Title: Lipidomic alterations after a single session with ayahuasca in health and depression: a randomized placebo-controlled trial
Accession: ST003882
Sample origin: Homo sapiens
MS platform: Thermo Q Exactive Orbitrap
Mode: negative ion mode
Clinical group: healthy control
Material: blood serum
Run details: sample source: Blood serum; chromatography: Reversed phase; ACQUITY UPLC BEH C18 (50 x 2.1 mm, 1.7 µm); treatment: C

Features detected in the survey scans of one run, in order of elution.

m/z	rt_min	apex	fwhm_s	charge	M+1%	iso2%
113.061	2.52	8.3e4	23	-	-	-
127.077	2.52	6.8e4	130	-	-	-
394.903	2.53	6.8e4	14	-	-	-
165.019	2.54	7.5e4	42	-	-	-
628.746	2.55	6.3e4	35	-	-	-
140.974	2.56	1.2e5	12	-	-	-
376.891	2.58	1.1e5	76	-	-	-
300.912	2.59	9.7e4	6	-	-	-
146.973	2.61	1.0e5	7	-	-	-
125.900	2.61	9.0e4	17	-	-	-
397.931	2.63	7.1e4	27	-	-	-
141.063	2.65	1.2e5	4	-	-	-
286.951	2.66	6.8e4	15	-	-	-
172.106	2.66	6.7e4	82	-	-	-
467.312	2.68	1.6e5	7	-	-	-
172.950	2.68	7.2e4	31	-	-	-
141.011	2.70	2.7e5	25	-	-	-
374.949	2.70	6.2e4	65	-	-	-
430.836	2.71	1.9e5	85	-	-	-
470.828	2.71	8.1e4	70	-	-	-
415.234	2.71	6.2e4	10	-	-	-
390.294	2.71	6.1e4	53	-	-	-
271.228	2.73	8.6e4	76	-	-	-
396.146	2.73	6.5e4	13	-	-	-
205.160	2.74	2.3e5	6	-	-	-
230.935	2.74	6.1e4	41	-	-	-
311.902	2.75	3.8e5	154	-	-	-
312.899	2.75	2.8e5	86	1	20	-
375.894	2.75	1.9e5	81	-	-	-
117.019	2.75	6.7e4	43	-	-	-
431.229	2.75	6.3e4	4	-	-	-
452.873	2.76	1.0e5	48	-	-	-
197.118	2.76	6.3e4	20	-	-	-
294.888	2.78	2.4e5	143	-	-	-
229.144	2.79	6.5e4	103	-	-	-
169.123	2.80	8.2e4	16	-	-	-
193.087	2.80	6.1e4	19	-	-	-
543.284	2.83	1.0e5	54	1	36	-
125.900	2.83	9.6e4	10	-	-	-
452.294	2.83	7.7e4	27	-	-	-
519.280	2.83	6.1e4	42	-	-	-
508.813	2.84	1.2e5	37	-	-	-
350.850	2.84	8.9e4	13	-	-	-
392.851	2.84	6.7e4	58	-	-	-
225.113	2.85	6.8e4	16	-	-	-
131.035	2.86	6.5e4	69	-	-	-
310.957	2.87	7.4e4	76	-	-	-
403.197	2.89	6.4e4	16	-	-	-
235.921	2.90	7.1e4	68	-	-	-
225.150	2.90	6.8e4	10	-	-	-
140.972	2.91	1.4e5	6	-	-	-
293.891	2.92	3.5e5	150	-	-	-
352.857	2.92	7.5e4	78	-	-	-
371.868	2.95	2.3e5	73	-	-	-
572.806	2.95	1.5e5	68	1	45	-
512.839	2.95	1.5e5	71	-	-	-
141.063	2.95	1.2e5	5	-	-	-
314.873	2.95	1.1e5	22	-	-	-
163.076	2.95	6.6e4	14	-	-	-
125.900	2.96	8.9e4	6	-	-	-
255.124	2.96	7.1e4	24	-	-	-
394.903	2.96	6.9e4	25	-	-	-
153.092	2.96	6.2e4	47	-	-	-
372.865	2.99	1.6e5	71	-	-	-
375.221	2.99	1.1e5	6	-	-	-
415.887	2.99	6.1e4	19	-	-	-
361.236	3.00	1.4e5	6	-	-	-
470.885	3.00	8.2e4	55	-	-	-
389.182	3.00	6.1e4	12	-	-	-
513.838	3.01	6.6e4	44	-	-	-
435.861	3.02	1.4e5	80	-	-	-
340.203	3.02	9.0e4	81	-	-	-
274.879	3.02	8.1e4	76	-	-	-
259.155	3.03	7.4e4	39	-	-	-
225.113	3.03	7.3e4	38	-	-	-
301.078	3.05	7.8e4	29	-	-	-
112.002	3.07	8.1e4	21	-	-	-
358.946	3.07	6.8e4	7	-	-	-
130.992	3.08	1.6e5	62	-	-	-
141.011	3.10	2.6e5	13	-	-	-
146.960	3.10	1.3e5	38	-	-	-
270.899	3.10	1.2e5	111	-	-	-
258.916	3.10	7.5e4	21	-	-	-
376.944	3.10	7.2e4	22	-	-	-
223.798	3.10	6.1e4	14	-	-	-
343.176	3.11	6.7e4	24	-	-	-
212.928	3.11	6.5e4	6	-	-	-
347.172	3.13	1.8e5	6	-	-	-
146.961	3.13	1.1e5	13	-	-	-
216.916	3.13	8.8e4	8	-	-	-
367.886	3.13	7.1e4	38	-	-	-
337.143	3.15	1.7e5	6	-	-	-
470.279	3.15	1.2e5	22	-	-	-
448.846	3.15	1.0e5	67	-	-	-
235.921	3.15	7.2e4	13	-	-	-
127.897	3.15	6.8e4	11	-	-	-
125.900	3.16	1.1e5	16	-	-	-
357.975	3.16	7.9e4	10	-	-	-
147.013	3.16	6.7e4	77	-	-	-
285.207	3.16	6.3e4	26	-	-	-
393.904	3.17	1.9e5	87	-	-	-
146.972	3.17	1.2e5	32	-	-	-
348.276	3.17	8.8e4	23	-	-	-
215.165	3.17	6.4e4	32	-	-	-
123.056	3.18	6.1e4	12	-	-	-
424.856	3.20	1.4e5	40	-	-	-
139.023	3.20	7.9e4	17	-	-	-
249.150	3.20	7.1e4	28	-	-	-
141.012	3.21	2.5e5	16	-	-	-
216.984	3.21	7.8e4	10	-	-	-
111.020	3.21	7.1e4	70	-	-	-
216.987	3.22	1.3e5	32	-	-	-
382.013	3.22	1.2e5	37	-	-	-
211.931	3.22	9.3e4	50	-	-	-
175.098	3.22	7.3e4	70	-	-	-
140.972	3.23	1.3e5	8	-	-	-
271.926	3.23	7.0e4	16	-	-	-
467.312	3.24	1.8e5	7	-	-	-
401.218	3.24	8.3e4	41	-	-	-
146.919	3.24	6.4e4	15	-	-	-
494.899	3.24	6.3e4	8	-	-	-
534.820	3.24	6.1e4	8	-	-	-
314.980	3.26	2.0e5	44	-	-	-
146.973	3.26	1.0e5	6	-	-	-
141.008	3.26	9.8e4	7	-	-	-
206.981	3.26	9.2e4	26	-	-	-
213.113	3.26	8.3e4	15	-	-	-
174.992	3.27	2.5e5	61	-	-	-
412.895	3.27	1.7e5	36	-	-	-
434.932	3.27	1.4e5	29	-	-	-
146.961	3.27	1.1e5	7	-	-	-
329.161	3.27	8.4e4	28	-	-	-
510.918	3.27	7.6e4	29	-	-	-
184.098	3.27	7.1e4	16	-	-	-
408.870	3.28	1.7e5	66	-	-	-
167.071	3.28	7.6e4	49	-	-	-
375.166	3.28	6.7e4	10	-	-	-
538.999	3.29	2.1e5	25	-	-	-
330.947	3.29	1.7e5	36	-	-	-
336.894	3.29	1.3e5	98	-	-	-
360.977	3.31	3.0e5	37	-	-	-
141.012	3.31	2.2e5	9	-	-	-
412.950	3.31	1.3e5	35	-	-	-
217.024	3.31	8.3e4	10	-	-	-
390.295	3.31	8.1e4	11	-	-	-
217.012	3.32	4.0e5	38	-	-	-
217.089	3.32	2.0e5	26	-	-	-
547.863	3.32	9.1e4	102	-	-	-
451.875	3.33	1.3e5	52	-	-	-
490.873	3.33	1.1e5	33	-	-	-
378.985	3.36	1.4e5	17	-	-	-
203.983	3.36	1.2e5	32	-	-	-
217.020	3.36	9.6e4	17	-	-	-
476.985	3.37	3.2e5	19	-	-	-
614.985	3.37	1.8e5	21	-	-	-
125.900	3.37	1.2e5	10	-	-	-
299.150	3.37	1.0e5	22	-	-	-
519.280	3.37	9.4e4	33	-	-	-
169.017	3.37	8.6e4	57	-	-	-
230.934	3.37	6.9e4	21	-	-	-
416.974	3.37	6.8e4	4	-	-	-
284.030	3.38	4.0e5	21	1	14	-
285.026	3.38	3.4e5	29	-	-	-
141.011	3.38	2.5e5	28	-	-	-
517.004	3.38	2.4e5	14	1	33	-
396.982	3.38	1.4e5	26	-	-	-
345.035	3.38	1.3e5	8	-	-	-
568.948	3.38	1.1e5	18	-	-	-
194.928	3.38	1.0e5	23	-	-	-
194.982	3.38	1.0e5	16	-	-	-
229.144	3.38	8.1e4	7	-	-	-
227.129	3.38	7.5e4	58	-	-	-
331.176	3.38	7.1e4	13	-	-	-
243.160	3.38	7.0e4	24	-	-	-
347.171	3.38	6.4e4	7	-	-	-
379.004	3.39	4.1e5	11	-	-	-
256.946	3.39	4.0e5	23	-	-	-
394.981	3.39	3.9e5	18	-	-	-
343.037	3.39	3.7e5	13	-	-	-
334.897	3.39	3.3e5	103	-	-	-
314.916	3.39	2.9e5	18	-	-	-
268.902	3.39	2.7e5	208	-	-	-
336.952	3.39	2.4e5	14	-	-	-
330.893	3.39	2.3e5	53	-	-	-
532.982	3.39	2.2e5	26	-	-	-
224.993	3.39	2.0e5	30	-	-	-
269.013	3.39	1.9e5	18	-	-	-
302.999	3.39	1.6e5	44	-	-	-
157.036	3.39	1.5e5	22	-	-	-
316.913	3.39	1.3e5	6	-	-	-
178.978	3.39	9.7e4	16	-	-	-
267.233	3.39	7.5e4	4	-	-	-
441.018	3.40	4.2e5	19	-	-	-
400.998	3.40	2.8e5	27	1	19	-
216.989	3.40	2.1e5	26	-	-	-
216.916	3.40	1.6e5	12	-	-	-
219.999	3.40	1.2e5	32	-	-	-
501.026	3.40	1.1e5	13	-	-	-
301.011	3.40	1.0e5	37	-	-	-
309.032	3.40	8.5e4	20	-	-	-
